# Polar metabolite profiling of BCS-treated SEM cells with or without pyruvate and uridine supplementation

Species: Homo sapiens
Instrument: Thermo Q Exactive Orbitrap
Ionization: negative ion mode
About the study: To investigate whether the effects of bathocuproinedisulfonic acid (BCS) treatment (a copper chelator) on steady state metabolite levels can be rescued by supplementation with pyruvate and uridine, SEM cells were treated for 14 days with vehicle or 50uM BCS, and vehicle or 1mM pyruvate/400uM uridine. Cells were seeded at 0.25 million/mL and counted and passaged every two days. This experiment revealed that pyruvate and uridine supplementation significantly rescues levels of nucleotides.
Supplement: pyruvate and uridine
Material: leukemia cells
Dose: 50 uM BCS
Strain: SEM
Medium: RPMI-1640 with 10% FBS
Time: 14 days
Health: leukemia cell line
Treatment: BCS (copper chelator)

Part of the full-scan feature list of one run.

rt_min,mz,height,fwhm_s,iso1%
6.16,113.024,7.8e4,10,-
6.16,381.079,7.0e4,12,-
6.16,275.132,6.9e4,9,-
6.18,275.980,9.6e5,5,-
6.18,273.976,7.2e5,5,-
6.18,231.990,4.6e5,4,-
6.18,260.981,4.0e5,6,-
6.18,87.885,3.8e5,4,-
6.18,427.054,3.7e5,3,-
6.18,230.990,3.5e5,7,-
6.18,395.000,3.5e5,4,-
6.18,408.059,3.4e5,6,-
6.18,151.981,2.8e5,9,-
6.18,321.985,2.6e5,6,-
6.18,233.982,2.6e5,5,-
6.18,227.005,2.5e5,4,-
6.18,242.982,2.5e5,4,-
6.18,199.010,2.1e5,7,-
6.18,425.003,1.5e5,7,-
6.18,135.986,1.4e5,7,-
6.18,608.976,1.3e5,22,-
6.18,248.002,9.5e4,6,-
6.18,185.969,9.3e4,9,-
6.18,253.217,7.3e4,7,-
6.18,411.048,7.2e4,13,-
6.18,154.048,6.3e4,10,-
6.18,261.061,5.8e4,6,-
6.20,539.011,1.4e5,33,-
6.20,84.332,2.4e5,10,-
6.20,263.041,1.5e5,6,-
6.20,322.981,1.1e5,4,-
6.20,365.055,8.5e4,17,-
6.20,362.813,7.1e4,4,-
6.20,389.053,6.5e4,5,-
6.22,274.988,1.1e5,21,-
6.23,780.952,4.0e5,48,-
6.23,187.042,3.2e5,18,-
6.23,394.987,3.1e5,6,-
6.23,281.248,2.3e5,49,-
6.23,744.988,1.8e5,19,-
6.23,201.982,1.3e5,27,-
6.23,152.035,8.7e4,6,-
6.23,183.103,8.1e4,15,-
6.23,776.962,7.6e4,6,-
6.23,203.017,7.2e4,7,-
6.23,731.002,7.0e4,6,-
6.23,233.016,6.7e4,13,-
6.23,117.056,6.1e4,6,-
6.25,247.011,1.9e5,31,-
6.25,185.082,1.4e5,48,-
6.25,350.004,1.2e5,62,-
6.25,220.007,6.1e4,30,-
6.25,503.196,5.5e4,9,-
6.28,288.041,2.7e5,6,-
6.28,307.048,2.2e5,4,-
6.28,95.014,1.0e5,28,-
6.28,428.933,9.5e4,6,-
6.28,80.891,8.7e4,7,-
6.28,231.012,5.7e4,6,-
6.30,558.025,6.4e4,13,-
6.30,362.969,2.5e5,43,-
6.30,216.030,1.3e5,33,-
6.30,218.024,1.1e5,19,-
6.30,279.233,9.5e4,13,-
6.30,91.029,9.5e4,18,-
6.30,394.751,8.8e4,6,-
6.30,367.991,8.1e4,26,-
6.30,90.750,7.7e4,40,-
6.30,440.970,7.3e4,30,-
6.30,372.026,7.0e4,6,-
6.30,366.041,5.9e4,10,-
6.30,312.172,5.7e4,10,-
6.33,153.991,1.7e5,6,-
6.33,297.153,9.6e4,24,-
6.33,186.046,7.9e4,10,-
6.33,225.150,7.2e4,4,-
6.33,239.140,5.6e4,4,-
6.35,108.003,1.9e5,7,-
6.35,154.981,1.1e5,24,-
6.35,172.025,7.5e4,19,-
6.35,93.034,6.7e4,7,-
6.35,313.004,6.1e4,10,-
6.38,154.058,7.2e5,19,-
6.38,203.083,4.5e5,18,-
6.38,337.022,2.4e5,93,-
6.38,563.008,1.9e5,4,-
6.38,364.053,1.3e5,7,-
6.38,80.891,9.7e4,6,-
6.38,362.808,9.1e4,21,-
6.38,762.969,7.6e4,7,-
6.40,396.970,5.5e5,6,-
6.40,199.170,4.6e5,143,-
6.40,593.978,4.4e5,47,-
6.40,80.780,3.1e5,42,-
6.40,80.779,1.2e5,43,-
6.40,122.033,9.8e4,6,-
6.40,173.082,8.1e4,12,-
6.40,89.022,7.5e4,7,-
6.40,159.103,7.2e4,6,-
6.40,143.035,6.1e4,7,-
6.40,626.954,6.0e4,13,-
6.43,148.044,2.8e5,19,-
6.43,137.024,1.2e5,28,-
6.43,103.004,7.5e4,12,-
6.43,170.008,6.6e4,6,-
6.43,311.995,6.4e4,7,-
6.43,274.896,5.9e4,12,-
6.43,320.007,5.9e4,9,-
6.45,217.020,1.0e6,61,-
6.45,316.040,3.8e5,53,23
6.45,187.022,3.2e5,58,-
6.45,261.010,1.9e5,33,-
6.45,561.988,1.5e5,27,-
6.45,699.021,1.5e5,30,-
6.45,198.986,1.4e5,57,-
6.45,118.041,1.0e5,50,-
6.45,80.891,9.8e4,6,-
6.45,731.001,9.6e4,24,-
6.45,154.003,8.8e4,9,-
6.45,200.174,8.5e4,30,-
6.45,274.891,8.2e4,43,-
6.45,459.905,7.6e4,15,-
6.45,249.010,6.9e4,6,-
6.45,233.015,6.1e4,8,-
6.45,235.035,6.0e4,11,-
6.48,728.996,1.0e6,43,-
6.48,715.015,1.3e5,39,-
6.48,275.132,8.2e4,21,-
6.48,203.017,7.3e4,17,-
6.48,185.112,6.3e4,6,-
6.50,362.946,1.6e5,46,-
6.50,275.038,1.0e5,39,-
6.50,246.019,4.2e5,46,-
6.50,748.981,3.7e5,36,44
6.50,108.004,1.8e5,24,-
6.50,363.174,8.2e4,18,-
6.53,197.977,1.6e5,32,-
6.53,141.092,1.1e5,15,-
6.53,116.080,6.5e4,12,-
6.53,255.019,6.2e4,9,-
6.55,394.911,3.3e5,6,-
6.55,395.173,1.2e5,3,-
6.55,200.986,9.1e4,29,-
6.55,764.954,7.5e4,14,-
6.55,228.205,6.1e4,6,-
6.58,353.007,3.5e5,77,29
6.58,363.017,2.1e5,6,-
6.58,197.995,1.5e5,9,-
6.58,394.987,1.3e5,23,-
6.58,385.979,7.7e4,40,-
6.58,169.098,7.0e4,12,-
6.58,96.009,6.9e4,35,-
6.58,558.024,5.7e4,11,-
6.58,185.987,5.5e4,6,-
6.60,729.998,3.4e5,40,-
6.60,144.111,1.1e5,44,-
6.60,802.934,1.0e5,7,-
6.60,153.991,8.6e4,15,-
6.60,201.982,6.7e4,9,-
6.60,232.007,6.3e4,5,-
6.60,155.108,5.9e4,6,-
6.63,577.003,1.6e5,9,-
6.63,131.071,9.9e4,71,-
6.63,154.996,7.7e4,9,-
6.63,135.045,7.3e4,41,-
6.63,736.997,7.0e4,21,-
6.63,233.016,6.8e4,14,-
6.65,274.988,9.4e4,12,-
6.65,554.009,3.0e5,33,-
6.65,425.989,2.9e5,30,-
6.65,770.962,1.3e5,27,-
6.65,111.020,8.1e4,51,-
6.65,155.071,6.9e4,38,-
6.65,134.025,6.1e4,9,-
6.68,384.975,4.3e5,51,-
6.68,197.995,1.3e5,23,-
6.68,400.949,6.2e4,26,-
6.68,117.056,5.7e4,15,-
6.68,139.998,5.7e4,9,-
6.70,553.003,1.3e6,36,-
6.70,229.986,3.0e5,6,-
6.70,394.758,9.1e4,12,-
6.70,428.934,9.1e4,5,-
6.70,427.941,8.0e4,6,-
6.73,209.003,1.5e5,53,-
6.73,802.934,8.7e4,8,-
6.73,154.995,7.8e4,8,-
6.73,122.007,6.2e4,14,-
6.75,334.975,6.3e4,26,-
6.75,338.016,2.3e5,60,-
6.75,138.014,7.4e4,6,-
6.75,100.012,6.6e4,29,-
6.75,118.015,5.8e4,24,-
6.78,87.009,5.6e5,8,-
6.78,721.002,1.2e5,33,-
6.78,199.134,7.7e4,42,-
6.78,199.098,7.6e4,39,-
6.78,134.025,7.3e4,26,-
6.82,458.903,2.7e5,80,-
6.83,154.996,7.0e4,8,-
6.85,112.988,6.8e5,21,-
6.85,390.982,6.5e4,24,-
6.85,172.142,6.0e4,9,-
6.85,173.118,6.0e4,18,-
6.88,182.989,7.5e4,30,-
6.88,372.994,6.8e4,14,-
6.88,221.082,6.7e4,18,-
6.91,335.043,5.6e4,6,-
6.93,254.015,8.1e5,50,-
6.96,87.009,6.0e5,9,-
6.96,152.035,7.6e4,26,-
6.96,127.040,6.6e4,12,-
6.96,608.976,6.4e4,14,-
6.96,113.061,5.5e4,20,-
6.98,279.233,9.5e4,5,-
6.98,111.009,1.1e6,18,-
6.98,236.005,2.1e5,45,-
6.98,108.003,1.1e5,8,-
6.98,203.023,5.7e4,15,-
7.01,356.999,2.5e5,23,-
7.01,141.017,1.3e5,17,-
7.01,197.979,8.4e4,8,-
7.01,208.986,6.9e4,18,-
7.01,221.030,6.2e4,16,-
7.03,260.992,3.1e5,3,-
7.03,395.020,2.6e5,6,-
7.03,394.912,2.5e5,6,-
7.03,584.977,1.7e5,3,-
7.03,586.993,1.6e5,3,-
7.03,229.987,1.1e5,3,-
7.03,394.758,7.0e4,9,-
7.03,121.029,1.0e6,8,-
7.03,527.043,1.5e5,21,23
7.03,509.033,1.1e5,17,31
7.03,132.982,9.6e4,23,-
7.03,348.029,8.2e4,16,-
7.03,217.003,6.1e4,9,-
7.03,207.023,6.1e4,23,-
7.05,364.052,1.4e5,20,-
7.05,228.994,1.1e5,18,-
7.06,365.036,9.8e5,23,17
7.06,201.026,4.4e5,23,-
7.06,174.993,1.1e5,17,-
7.06,175.013,8.6e4,30,-
7.06,100.004,8.3e4,18,-
7.06,303.045,5.6e4,28,-
7.08,337.041,1.3e5,9,-
7.08,355.052,4.8e5,6,11
7.08,163.025,3.8e5,18,-
7.08,379.015,9.2e4,9,-
7.08,103.004,7.8e4,14,-
7.10,302.052,7.3e5,6,11
7.11,320.063,9.4e5,6,12
7.11,189.004,5.8e5,39,-
7.11,217.083,1.4e5,12,-
7.11,338.073,1.3e5,5,-
7.11,319.079,9.6e4,6,-
7.11,291.035,7.7e4,15,-
7.13,555.003,1.9e5,5,36
7.13,651.091,8.9e4,8,-
7.13,342.983,6.7e4,9,-
7.13,442.969,6.0e4,5,-
7.13,177.041,6.5e5,77,-
7.13,323.062,5.3e5,11,14
7.13,557.020,3.8e5,8,22
7.13,378.988,3.6e5,8,-
7.13,115.040,3.3e5,140,-
7.13,368.982,2.5e5,8,-
7.13,340.991,1.8e5,6,-
7.13,333.046,1.6e5,9,-
7.13,760.967,1.2e5,6,-
7.13,728.994,1.1e5,6,-
7.13,74.025,1.1e5,9,-
7.13,103.040,1.0e5,57,-
7.13,183.103,1.0e5,62,-
7.13,722.999,8.4e4,6,-
7.13,783.952,7.7e4,6,-
7.13,227.093,6.5e4,15,-
7.13,402.947,6.1e4,7,-
7.13,145.087,5.6e4,24,-
7.15,386.973,4.8e5,9,16
7.15,229.958,7.4e4,12,-
7.15,468.965,6.3e4,7,-
7.15,349.053,5.9e4,4,-
7.15,439.045,5.8e4,6,-
7.15,576.080,5.7e4,7,-
7.16,752.977,1.3e6,9,32
7.16,119.035,1.1e6,10,-
7.16,730.992,1.1e6,7,37
7.16,249.062,3.6e5,7,-
7.16,91.249,2.8e5,9,-
7.16,381.970,2.6e5,7,-
7.16,189.041,2.6e5,7,-
7.16,187.025,2.2e5,9,-
7.16,774.959,2.1e5,7,-
7.16,171.066,2.0e5,77,-
7.16,595.975,1.9e5,7,30
7.16,744.989,1.8e5,7,-
7.16,144.030,1.8e5,13,-
7.16,389.014,1.6e5,7,-
7.16,207.051,1.4e5,45,-
7.16,154.996,1.4e5,9,-
7.16,163.061,1.4e5,7,-
7.16,768.948,1.3e5,6,-
7.16,153.990,1.3e5,9,-
7.16,153.067,1.3e5,10,-
7.16,134.049,1.3e5,7,-
7.16,140.035,1.2e5,16,-
7.16,215.067,9.6e4,9,-
7.16,109.041,8.2e4,7,-
7.16,133.051,8.2e4,6,-
7.16,124.988,8.2e4,29,-
7.16,359.002,8.1e4,7,-
7.16,161.046,7.5e4,29,-
7.16,165.067,7.3e4,7,-
7.16,156.001,6.1e4,8,-
7.16,83.666,6.0e4,6,-
7.16,273.072,5.9e4,7,-
7.18,565.005,6.6e5,6,36
7.18,291.008,3.1e5,9,-
7.18,564.009,1.5e5,7,-
7.18,351.960,7.1e4,7,-
7.18,535.981,6.1e4,9,-
7.18,120.999,1.0e6,10,-
7.18,593.959,8.0e5,8,27
7.18,122.007,3.5e5,9,-
7.18,142.015,3.5e5,9,-
7.18,203.020,2.7e5,9,-
7.18,319.048,2.6e5,6,-
7.18,116.035,2.6e5,12,-
7.18,390.049,2.5e5,17,-
7.18,292.011,2.5e5,9,24
7.18,408.047,2.4e5,6,-
7.18,363.039,2.3e5,6,-
7.18,153.992,2.2e5,9,-
7.18,782.950,2.2e5,10,-
7.18,122.025,2.0e5,14,-
7.18,157.025,1.9e5,9,-
7.18,201.113,1.7e5,18,-
7.18,533.984,1.5e5,9,-
7.18,275.041,1.3e5,10,-
7.18,141.019,1.2e5,57,-
7.18,280.069,1.1e5,7,-
7.18,231.051,1.1e5,12,-
7.18,389.053,9.8e4,9,-
7.18,203.067,9.2e4,7,-
7.18,347.043,8.1e4,6,-
7.18,287.041,7.7e4,17,-
7.18,304.067,7.7e4,6,-
7.18,422.062,7.7e4,6,-
7.18,129.032,7.6e4,7,-
7.18,375.038,7.5e4,9,-
7.18,361.022,7.4e4,5,-
7.18,247.046,7.0e4,9,-
7.18,277.057,6.6e4,9,-
7.18,345.024,6.4e4,7,-
7.18,407.028,6.3e4,9,-
7.18,229.083,6.0e4,6,-
7.18,289.056,5.6e4,8,-
7.20,364.954,2.8e5,9,-
7.20,364.930,1.4e5,7,-
7.20,274.481,1.1e5,9,-
7.20,334.985,6.3e4,13,-
7.21,126.905,6.6e5,12,-
7.21,150.002,5.5e5,9,-
7.21,112.988,5.3e5,9,-
7.21,197.031,4.6e5,10,-
7.21,365.010,4.3e5,6,-
7.21,294.993,3.9e5,13,12
7.21,518.963,3.5e5,9,27
7.21,423.060,2.9e5,12,-
7.21,334.990,2.3e5,10,-
7.21,113.036,1.7e5,9,-
7.21,130.040,1.6e5,9,-
7.21,275.021,1.1e5,6,-
7.21,336.987,1.0e5,9,-
7.21,197.996,1.0e5,6,-
7.21,293.997,9.6e4,12,-
7.21,112.040,8.5e4,10,-
7.21,335.059,8.3e4,65,-
7.21,362.042,7.7e4,6,-
7.21,493.064,7.7e4,9,-
7.21,288.975,7.7e4,9,-
7.21,125.995,7.3e4,6,-
7.21,200.986,7.3e4,47,-
7.21,159.030,6.6e4,9,-
7.23,579.001,1.9e5,10,-
7.23,431.095,1.4e5,6,-
7.23,116.072,1.2e6,12,-
7.23,152.996,9.7e5,9,-
7.23,241.020,7.9e5,7,-
7.23,115.004,5.8e5,9,-
7.23,270.101,1.8e5,10,-
7.23,126.020,1.5e5,12,-
7.23,219.015,1.3e5,6,-
7.23,296.476,1.3e5,9,-
7.23,240.012,9.2e4,4,-
7.23,179.035,7.3e4,6,-
7.25,387.821,1.2e5,10,-
7.26,245.039,4.1e5,9,-
